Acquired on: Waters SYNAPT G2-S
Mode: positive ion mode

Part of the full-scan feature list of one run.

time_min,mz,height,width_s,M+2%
8.20,353.098,9.5e2,3,-
8.20,709.412,7.9e2,8,-
8.20,693.437,6.9e2,7,-
8.20,361.235,6.1e2,4,-
8.20,671.457,5.9e2,8,-
8.20,753.439,5.7e2,7,-
8.20,544.338,3.9e2,3,-
8.20,468.357,3.5e2,6,-
8.22,556.405,7.4e3,9,6
8.22,495.352,6.0e3,4,-
8.22,522.355,5.9e3,3,-
8.22,539.378,5.7e3,6,-
8.22,533.308,5.5e3,4,-
8.22,512.378,2.8e3,9,-
8.22,621.360,2.4e3,7,11
8.22,277.215,1.8e3,4,-
8.22,665.387,1.5e3,8,-
8.22,627.430,1.4e3,7,-
8.22,962.411,6.7e2,5,-
8.22,693.444,5.3e2,8,-
8.22,978.391,4.5e2,5,-
8.22,270.315,4.0e2,7,-
8.23,561.361,5.4e3,5,-
8.23,577.334,3.7e3,6,-
8.23,583.405,2.9e3,7,7
8.23,605.386,2.0e3,7,9
8.23,400.343,1.4e3,5,-
8.23,649.411,1.2e3,5,-
8.25,555.295,5.5e2,6,-
8.25,255.231,3.2e2,9,-
8.28,301.141,5.8e3,5,-
8.28,457.365,3.9e2,5,-
8.30,480.308,3.9e3,4,-
8.30,428.373,1.2e3,6,-
8.30,462.297,6.2e2,8,-
8.30,339.289,5.2e2,9,-
8.30,263.237,3.7e2,6,-
8.32,544.337,6.3e3,3,-
8.32,560.311,2.9e3,5,-
8.32,320.256,9.6e2,10,-
8.32,280.096,3.0e2,32,-
8.34,504.342,3.0e3,5,-
8.34,104.107,7.6e2,6,-
8.34,240.268,6.3e2,10,-
8.36,416.374,2.2e3,5,-
8.36,279.232,1.2e3,7,-
8.36,319.223,4.7e2,9,-
8.36,812.434,3.4e2,8,-
8.38,378.260,7.6e2,5,-
8.38,480.347,4.0e2,6,-
8.38,810.422,3.5e2,26,-
8.38,485.395,3.4e2,6,-
8.40,358.368,2.2e3,4,-
8.40,349.236,3.3e2,7,-
8.40,236.166,3.2e2,15,-
8.42,614.447,2.2e3,3,-
8.42,818.595,4.5e2,6,-
8.42,496.346,4.1e2,14,-
8.43,369.384,8.2e2,4,-
8.43,314.342,5.5e2,4,-
8.43,324.326,3.9e2,5,-
8.43,464.313,3.8e2,6,-
8.43,814.575,3.8e2,15,-
8.45,227.201,5.2e3,5,-
8.45,526.393,2.0e3,5,-
8.45,355.246,1.8e3,4,-
8.45,505.188,4.0e2,5,-
8.47,508.375,7.0e3,4,-
8.47,228.233,2.1e3,4,-
8.47,283.224,1.8e3,5,-
8.47,766.528,5.1e2,3,-
8.47,774.516,3.2e2,4,-
8.48,597.084,3.3e3,4,-
8.48,575.101,2.2e3,5,-
8.48,510.355,2.0e3,4,-
8.48,722.505,6.0e2,4,-
8.48,723.507,4.8e2,3,-
8.48,512.416,4.7e2,12,-
8.48,291.230,4.6e2,11,-
8.48,349.295,3.8e2,6,-
8.48,730.496,3.3e2,6,-
8.50,634.453,2.8e3,4,-
8.50,313.213,1.5e3,5,-
8.50,678.477,1.3e3,4,-
8.50,363.154,6.2e2,8,-
8.50,329.186,4.7e2,8,-
8.50,686.469,4.3e2,6,-
8.50,363.312,3.7e2,9,-
8.50,402.362,3.2e2,9,-
8.52,590.426,2.9e3,4,-
8.52,268.300,2.5e3,3,-
8.52,372.348,5.6e2,4,-
8.54,546.399,2.9e3,5,-
8.54,502.375,2.4e3,6,-
8.54,331.224,2.1e3,4,-
8.54,375.250,1.0e3,5,-
8.54,441.321,7.7e2,8,-
8.54,485.344,6.0e2,5,-
8.54,227.129,5.5e2,4,-
8.54,391.224,5.1e2,5,-
